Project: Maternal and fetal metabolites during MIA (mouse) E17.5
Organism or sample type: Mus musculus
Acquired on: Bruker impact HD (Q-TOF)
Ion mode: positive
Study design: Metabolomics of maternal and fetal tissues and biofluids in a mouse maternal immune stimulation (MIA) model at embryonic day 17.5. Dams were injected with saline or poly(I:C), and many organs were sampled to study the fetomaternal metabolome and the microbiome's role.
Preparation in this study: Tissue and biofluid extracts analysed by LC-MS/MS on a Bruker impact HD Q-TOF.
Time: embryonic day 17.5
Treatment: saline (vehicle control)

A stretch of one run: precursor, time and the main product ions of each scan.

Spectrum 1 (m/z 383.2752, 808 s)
87.043;8|90.976;4|120.987;6|128.950;5|175.102;4|216.927;6|285.125;7|286.829;5|320.967;4|324.030;6|336.881;5|337.131;4|338.354;7|381.164;4|381.218;7|381.290;10|383.277;100

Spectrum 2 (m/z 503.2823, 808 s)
80.949;5|89.048;4|90.977;4|116.082;5|158.964;4|163.000;6|165.891;4|186.885;5|207.010;5|218.924;4|399.225;4|431.262;4|457.116;6|457.291;6|460.984;5|500.304;6|501.334;13|503.284;100

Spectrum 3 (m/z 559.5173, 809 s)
87.043;5|97.064;4|158.963;3|160.111;8|213.108;4|226.970;3|227.948;3|232.765;5|270.193;4|370.803;3|399.220;4|432.930;3|453.911;4|469.311;6|515.304;3|544.535;4|556.379;3|559.519;100

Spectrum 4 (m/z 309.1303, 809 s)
77.967;8|82.943;17|120.985;10|125.130;13|140.898;12|140.973;12|151.145;10|182.882;9|205.007;7|242.118;10|292.235;10|309.134;100

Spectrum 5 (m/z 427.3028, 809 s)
90.976;3|159.132;4|176.996;3|189.050;4|209.091;4|251.117;3|263.081;4|313.174;3|317.309;4|360.996;3|365.193;6|381.191;3|401.248;4|413.192;4|425.168;3|425.205;4|425.346;5|427.301;100

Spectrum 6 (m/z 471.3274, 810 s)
117.961;5|183.044;4|222.994;4|232.875;4|241.146;4|267.061;7|274.885;4|306.813;4|334.833;7|354.127;4|402.192;4|407.320;6|423.338;4|428.996;5|448.881;5|469.288;4|469.385;5|471.330;100

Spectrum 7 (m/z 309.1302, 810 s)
83.085;100|90.975;66|106.951;100|140.973;53|176.046;53|184.892;66|187.152;50|191.895;81|195.002;53|228.152;50|237.118;50|250.247;62|277.139;53|290.173;62|307.043;81|307.258;62

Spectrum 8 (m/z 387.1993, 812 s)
200.957;3|202.024;3|216.924;13|218.923;2|220.957;3|229.080;3|252.981;4|277.025;3|295.181;4|304.978;3|319.013;2|341.193;11|342.198;6|346.966;4|359.047;2|364.992;2|385.261;37|387.199;100

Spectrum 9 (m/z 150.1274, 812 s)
80.943;6|82.945;18|91.053;6|122.094;5|133.970;5|134.096;6|150.126;100

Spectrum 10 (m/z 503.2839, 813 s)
115.074;3|135.004;3|142.033;3|153.131;4|173.072;3|184.883;3|226.950;3|353.206;4|400.237;6|457.269;9|458.462;4|464.971;5|468.539;4|478.992;4|487.017;4|500.384;5|501.325;11|503.280;100

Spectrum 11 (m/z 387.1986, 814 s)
90.974;4|175.032;5|216.911;6|218.921;10|234.972;3|258.934;3|304.980;4|320.862;2|327.082;3|339.358;3|341.192;10|342.108;2|346.282;2|368.354;3|385.139;2|385.251;58|385.285;24|387.199;100

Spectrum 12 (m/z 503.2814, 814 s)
93.073;4|163.032;5|206.893;5|207.045;4|242.854;4|306.932;4|313.188;4|326.777;4|336.995;6|337.124;4|457.279;8|458.289;8|467.970;4|485.656;5|488.675;4|501.192;5|501.346;9|503.282;100

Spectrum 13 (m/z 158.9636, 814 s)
90.976;100|158.963;7

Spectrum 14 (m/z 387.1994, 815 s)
80.946;3|140.069;3|177.088;2|184.868;2|216.926;6|226.944;2|245.013;4|261.089;2|283.151;2|310.113;2|329.197;2|341.192;8|342.174;3|349.273;3|385.187;3|385.255;37|385.298;8|387.199;100

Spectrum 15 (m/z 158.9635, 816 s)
90.974;100|91.038;12|92.977;6|151.971;8|158.963;18

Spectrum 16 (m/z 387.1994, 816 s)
82.942;4|90.977;4|164.918;2|216.924;5|218.890;2|218.921;3|250.974;4|253.198;4|295.095;2|320.860;3|339.345;3|341.199;7|345.283;2|346.975;3|369.205;3|384.979;5|385.259;62|387.197;100

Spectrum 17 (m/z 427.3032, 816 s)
90.978;6|120.987;5|158.966;4|169.026;4|190.902;4|203.035;4|225.125;4|259.888;4|260.897;4|273.097;4|301.007;7|321.216;6|359.027;3|425.184;3|425.209;5|425.282;7|425.331;7|427.301;100

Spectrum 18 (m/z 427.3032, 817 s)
90.975;7|132.988;4|135.002;5|148.938;5|196.869;4|226.947;4|256.822;5|262.107;7|290.962;5|310.832;4|311.290;4|314.949;4|333.155;4|362.936;4|386.248;5|425.219;5|425.281;4|427.303;100

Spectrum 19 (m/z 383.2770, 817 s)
80.947;14|134.018;6|162.884;7|211.099;8|214.990;7|216.918;6|221.170;7|237.106;8|241.123;11|283.151;9|296.983;8|313.003;8|321.230;6|325.095;9|342.959;10|381.303;15|381.445;12|383.280;100

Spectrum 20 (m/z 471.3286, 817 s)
87.108;3|109.035;4|134.994;3|138.910;3|146.985;4|190.898;3|206.893;4|223.097;5|226.936;4|248.911;5|264.778;4|411.008;4|430.975;3|468.452;3|468.517;3|469.190;3|469.328;7|471.331;100

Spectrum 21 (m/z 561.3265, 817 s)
180.108;6|242.849;5|282.277;12|422.926;4|427.922;5|446.327;5|457.276;8|475.273;5|500.790;6|515.316;11|516.326;8|559.093;5|559.241;6|559.291;9|559.380;86|559.515;100|559.695;5|561.330;85

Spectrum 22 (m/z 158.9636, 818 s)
90.976;100|158.964;11

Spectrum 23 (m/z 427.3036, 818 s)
82.946;6|90.977;5|124.945;5|158.962;4|169.987;5|191.009;3|206.889;4|220.959;6|233.074;5|258.814;5|259.955;6|290.949;6|316.957;4|327.136;4|339.160;4|387.256;5|425.118;5|427.301;100

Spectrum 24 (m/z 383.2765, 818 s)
82.946;8|119.954;6|181.069;8|184.169;9|207.926;9|216.924;8|237.013;8|283.142;6|304.304;6|337.202;6|340.256;7|340.992;8|341.190;10|358.994;7|362.205;10|381.196;7|381.293;9|383.274;100

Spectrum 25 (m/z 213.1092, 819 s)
92.018;8|106.060;9|130.083;12|131.087;6|170.192;5|171.197;4|195.125;6|213.110;100

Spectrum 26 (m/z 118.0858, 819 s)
76.931;8|118.084;100

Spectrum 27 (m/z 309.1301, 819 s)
80.949;20|82.946;24|83.084;9|90.978;8|111.123;9|160.969;10|174.059;18|180.104;10|196.095;9|208.103;12|221.109;8|242.851;8|243.846;10|247.165;10|268.301;7|289.292;10|291.213;8|309.130;100

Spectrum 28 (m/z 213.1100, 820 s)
85.063;8|97.098;8|130.083;13|153.074;4|169.158;8|179.061;7|196.075;6|213.110;100

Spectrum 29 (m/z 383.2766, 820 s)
80.947;13|87.043;5|111.118;5|145.044;7|162.997;8|168.984;5|202.156;7|216.933;10|268.941;8|340.953;6|341.197;5|348.896;5|365.190;10|381.236;6|381.261;10|383.275;100

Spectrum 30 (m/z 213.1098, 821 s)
130.086;7|131.060;6|131.089;22|137.094;8|150.104;8|153.166;5|170.193;25|173.104;7|185.009;8|213.109;100

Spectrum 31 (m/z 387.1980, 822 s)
135.005;4|191.073;8|191.895;6|216.925;14|218.849;4|244.919;4|272.947;9|286.995;7|332.982;8|341.195;20|343.914;4|347.028;4|361.984;7|384.283;4|385.223;6|385.256;59|385.289;21|387.198;100

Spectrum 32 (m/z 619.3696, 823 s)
149.095;5|191.958;6|212.912;5|218.924;6|320.225;7|343.009;6|415.984;6|469.306;5|515.315;7|573.362;22|582.411;9|615.575;19|615.896;6|616.375;7|616.578;8|617.360;10|617.405;32|619.365;100

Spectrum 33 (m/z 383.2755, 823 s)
87.046;6|90.975;7|125.023;9|135.001;5|190.968;5|205.005;6|216.923;7|218.854;6|219.171;6|224.933;6|255.055;7|321.320;8|337.215;5|337.236;6|341.005;6|365.228;9|381.232;6|383.277;100

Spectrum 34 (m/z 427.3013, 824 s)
90.975;7|137.052;4|151.113;4|162.986;4|208.898;3|223.093;4|226.951;3|247.090;3|259.134;6|261.074;3|262.951;3|290.934;4|296.216;3|424.928;3|425.082;4|425.229;15|425.280;3|427.303;100

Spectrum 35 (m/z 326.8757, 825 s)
77.006;25|90.974;71|116.970;23|133.979;29|158.960;100|184.117;44|207.127;28|215.885;33|228.894;29|228.917;23|233.905;69|251.903;40|261.897;90|264.880;31|279.907;25|283.315;26|288.974;33|325.317;28

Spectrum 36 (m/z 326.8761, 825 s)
80.948;20|82.947;25|90.978;57|158.964;100|203.059;23|218.912;28|226.122;15|228.055;30|228.889;19|230.851;21|233.886;42|243.890;15|253.913;17|280.173;19|286.908;17|314.252;30|324.260;26|325.256;15

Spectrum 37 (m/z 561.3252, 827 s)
90.978;9|158.967;5|184.886;5|227.947;4|242.282;5|254.976;4|359.884;5|371.237;4|453.076;4|484.389;4|515.262;4|515.320;22|516.312;6|559.261;8|559.376;78|559.517;100|559.809;6|561.321;79

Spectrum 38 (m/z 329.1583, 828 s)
80.941;5|90.977;16|140.052;6|158.967;10|162.907;7|162.992;4|252.916;7|253.075;7|260.129;5|281.901;10|282.904;5|283.142;8|288.960;6|289.120;7|317.136;8|327.140;5|327.384;6|329.155;100

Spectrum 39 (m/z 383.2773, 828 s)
87.046;9|193.083;7|195.070;6|206.899;9|216.923;14|269.097;5|335.219;4|339.358;5|341.184;7|344.862;5|356.432;6|381.143;5|381.185;5|381.226;5|381.253;10|381.290;4|381.335;4|383.279;100

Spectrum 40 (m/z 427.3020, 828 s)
80.944;4|158.966;4|190.896;3|200.005;3|213.106;5|223.061;4|258.888;4|290.966;6|300.121;3|303.193;4|336.982;6|358.993;4|361.961;3|370.948;5|381.335;4|425.196;6|425.318;4|427.306;100

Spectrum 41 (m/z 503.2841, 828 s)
106.900;3|216.926;3|247.210;4|265.262;4|275.161;3|310.013;4|340.935;3|346.991;3|357.199;3|377.906;4|405.272;3|435.239;6|457.271;6|457.298;7|458.283;3|500.987;7|501.345;7|503.282;100

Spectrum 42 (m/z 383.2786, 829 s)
80.948;49|87.037;43|149.012;40|184.888;43|216.923;62|221.132;42|240.948;34|247.034;34|270.977;45|273.021;40|296.988;42|318.957;79|339.100;38|346.884;100|365.211;45|381.112;40|381.259;87|381.329;36

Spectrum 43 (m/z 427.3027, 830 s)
82.952;7|90.977;23|158.971;7|184.885;7|226.946;9|240.904;5|258.937;6|287.107;5|299.046;4|343.033;5|380.988;4|382.269;3|424.991;4|425.179;4|425.280;7|427.304;100

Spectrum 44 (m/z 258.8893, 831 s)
90.975;100|132.990;9|190.895;11|197.994;14|256.753;16|257.135;29

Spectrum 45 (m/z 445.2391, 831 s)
80.951;6|82.946;9|90.978;8|107.966;8|135.002;7|159.079;6|184.888;5|185.106;7|226.938;7|274.882;11|316.963;6|328.999;9|342.217;7|385.035;5|399.230;8|426.012;6|443.307;32|445.240;100

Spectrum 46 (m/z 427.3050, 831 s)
80.946;6|90.977;10|173.081;4|184.890;6|190.907;5|192.961;5|287.132;4|291.118;4|299.164;5|305.093;4|309.129;6|361.039;6|379.957;4|420.877;7|422.169;5|425.281;5|425.316;8|427.301;100

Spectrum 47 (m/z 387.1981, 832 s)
80.945;3|182.890;3|188.089;4|190.908;3|216.904;3|218.155;3|218.920;3|259.293;5|295.173;5|329.029;4|341.171;4|348.961;3|369.083;4|385.066;6|385.204;13|385.247;26|385.320;4|387.199;100

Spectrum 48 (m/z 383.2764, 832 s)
90.980;7|107.960;6|197.080;5|216.918;6|244.838;6|258.997;6|271.007;9|314.970;5|315.981;5|328.024;5|337.211;5|338.349;7|341.198;4|381.180;5|381.460;6|383.275;100

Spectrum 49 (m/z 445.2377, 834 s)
80.948;5|134.088;6|196.861;4|216.925;7|217.098;6|218.919;7|226.950;6|268.022;6|272.110;5|306.891;6|341.189;8|377.079;6|399.240;13|400.228;8|443.265;7|443.303;17|443.344;10|445.242;100

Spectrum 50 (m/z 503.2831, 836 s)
80.947;7|184.888;3|275.927;5|293.038;5|299.122;3|329.086;3|341.199;6|376.955;3|385.196;3|390.964;3|399.238;6|411.273;6|435.305;4|436.971;4|457.282;8|460.875;3|501.332;17|503.283;100

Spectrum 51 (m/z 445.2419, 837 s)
80.946;6|82.946;3|90.977;4|107.961;3|134.994;3|208.134;4|216.925;5|226.955;3|243.942;3|245.083;3|302.020;4|306.937;3|353.234;4|370.692;3|378.980;5|399.245;8|443.322;10|445.244;100

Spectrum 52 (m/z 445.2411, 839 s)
80.950;5|170.967;3|174.101;4|177.105;6|191.060;4|206.894;4|209.915;3|216.918;6|224.284;4|274.981;6|275.018;4|378.021;4|396.776;4|400.229;4|404.967;6|443.237;6|443.298;15|445.239;100

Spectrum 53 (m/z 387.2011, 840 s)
80.949;11|82.942;4|183.062;3|216.918;9|263.070;5|282.879;4|283.156;4|286.188;4|295.056;4|299.141;4|319.005;4|339.220;3|341.201;4|348.972;4|350.174;6|354.856;4|385.248;29|387.203;100

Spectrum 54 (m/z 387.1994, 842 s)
80.947;3|90.974;8|94.065;3|158.968;4|191.066;5|216.922;13|252.970;5|277.071;3|283.155;4|321.246;3|341.188;7|341.213;5|342.202;3|362.196;4|385.167;3|385.253;56|385.293;9|387.197;100

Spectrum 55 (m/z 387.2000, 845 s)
157.034;5|190.080;5|216.925;9|217.047;5|218.917;5|222.032;4|259.988;4|262.875;5|271.104;5|306.129;4|316.966;4|317.031;6|319.218;6|320.946;4|385.107;5|385.256;50|385.298;10|387.198;100

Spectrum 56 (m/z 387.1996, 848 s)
80.948;3|82.945;3|90.975;7|96.922;4|134.998;3|210.188;5|216.924;5|217.923;3|218.919;3|223.124;4|228.931;3|234.948;3|268.965;3|270.972;4|341.195;8|363.175;3|385.258;25|387.200;100

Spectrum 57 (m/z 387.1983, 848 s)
80.945;9|90.977;5|168.071;4|177.168;4|191.027;4|216.924;5|217.050;3|272.967;4|302.874;4|317.115;5|318.964;3|323.952;3|341.194;5|342.191;7|374.829;6|385.046;5|385.255;55|387.198;100

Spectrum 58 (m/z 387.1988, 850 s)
90.982;7|114.042;4|158.963;4|198.089;5|203.067;5|218.919;12|262.927;5|294.845;5|317.884;4|320.943;4|341.196;9|342.193;7|345.941;5|347.312;5|385.095;6|385.189;7|385.257;34|387.197;100

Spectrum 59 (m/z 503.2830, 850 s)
80.945;5|82.945;4|87.046;4|101.069;4|166.130;3|200.865;3|216.922;4|219.099;3|256.873;4|265.250;5|333.184;3|398.198;5|411.278;4|415.242;5|459.318;4|460.996;3|501.335;20|503.288;100

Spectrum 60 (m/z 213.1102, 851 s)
130.089;20|135.077;9|170.194;11|171.192;8|198.103;11|213.110;100

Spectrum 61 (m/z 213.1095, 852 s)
95.085;10|104.030;8|130.083;16|131.092;8|154.059;6|157.064;8|158.973;7|170.190;14|196.134;6|213.110;100

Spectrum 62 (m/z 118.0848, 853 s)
116.973;8|117.039;13|117.090;6|117.979;34|118.061;18|118.086;100|118.122;40

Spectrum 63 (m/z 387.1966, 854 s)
90.969;4|172.961;3|202.891;2|216.933;6|218.921;6|272.976;5|282.940;5|283.147;7|304.978;4|341.142;4|341.187;11|342.192;4|344.951;6|347.094;5|384.978;4|385.259;43|385.290;34|387.196;100

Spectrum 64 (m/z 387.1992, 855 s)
80.948;12|90.978;12|159.002;4|216.924;15|256.961;5|259.087;4|263.914;8|266.994;5|283.159;7|319.984;5|340.356;6|341.199;4|342.199;5|367.327;5|385.256;53|385.287;22|385.651;4|387.200;100

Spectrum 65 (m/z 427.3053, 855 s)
80.950;3|90.978;15|117.954;3|180.185;6|184.891;4|190.897;3|222.043;3|226.949;10|260.028;3|261.100;3|310.837;3|313.105;4|358.999;3|365.208;3|366.955;2|397.046;4|404.970;3|427.306;100

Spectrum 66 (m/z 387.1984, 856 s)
96.920;4|190.913;5|213.020;5|216.919;7|216.971;5|283.129;4|283.159;7|285.189;6|341.185;11|343.809;5|361.996;5|385.068;10|385.148;6|385.186;7|385.257;73|385.301;16|385.344;5|387.198;100

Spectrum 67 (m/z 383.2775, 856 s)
80.950;20|82.945;9|135.005;6|186.996;5|216.922;7|218.920;6|275.785;8|311.126;12|327.125;5|327.153;7|338.337;5|341.199;9|366.210;5|369.073;4|381.128;8|381.169;4|381.261;9|383.275;100

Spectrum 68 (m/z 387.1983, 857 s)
80.946;6|82.945;4|148.965;3|161.014;3|182.895;3|184.975;3|218.930;6|283.152;7|299.112;3|341.197;11|345.027;3|347.231;3|384.973;4|385.057;4|385.127;3|385.262;28|385.288;22|387.197;100

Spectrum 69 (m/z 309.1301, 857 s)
80.948;18|90.977;12|97.090;10|140.904;18|154.143;9|224.237;13|240.971;16|241.056;9|261.145;7|307.190;7|309.129;100

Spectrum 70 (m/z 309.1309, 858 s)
80.948;8|82.943;6|108.081;6|140.903;8|175.002;8|193.040;6|195.106;6|227.038;6|228.875;9|235.174;9|235.204;8|242.849;11|243.945;5|307.269;13|309.131;100

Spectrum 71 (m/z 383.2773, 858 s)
80.946;7|87.043;9|90.976;13|98.128;5|148.937;7|206.892;6|216.923;26|252.084;3|274.910;5|310.125;4|316.921;4|338.339;3|339.355;3|340.060;5|341.191;6|357.375;4|381.177;4|383.276;100

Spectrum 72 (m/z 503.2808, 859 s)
82.943;5|132.985;7|133.975;6|134.979;4|165.919;4|216.923;8|226.957;5|233.118;4|270.979;4|369.700;6|399.238;13|415.211;4|422.894;4|432.832;4|457.281;8|501.294;5|501.337;26|503.285;100

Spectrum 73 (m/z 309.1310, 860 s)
80.946;7|87.042;8|132.984;9|140.060;9|165.119;7|168.996;9|191.117;14|213.086;5|226.948;7|242.846;8|242.945;9|267.149;8|270.950;6|272.226;10|307.186;9|309.130;100

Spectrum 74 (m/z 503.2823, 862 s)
135.004;4|184.883;7|196.981;4|208.894;5|216.916;6|243.951;4|300.850;4|306.885;6|311.183;6|342.785;4|433.010;5|457.289;7|458.277;7|459.282;6|500.271;4|501.244;4|501.326;15|503.281;100
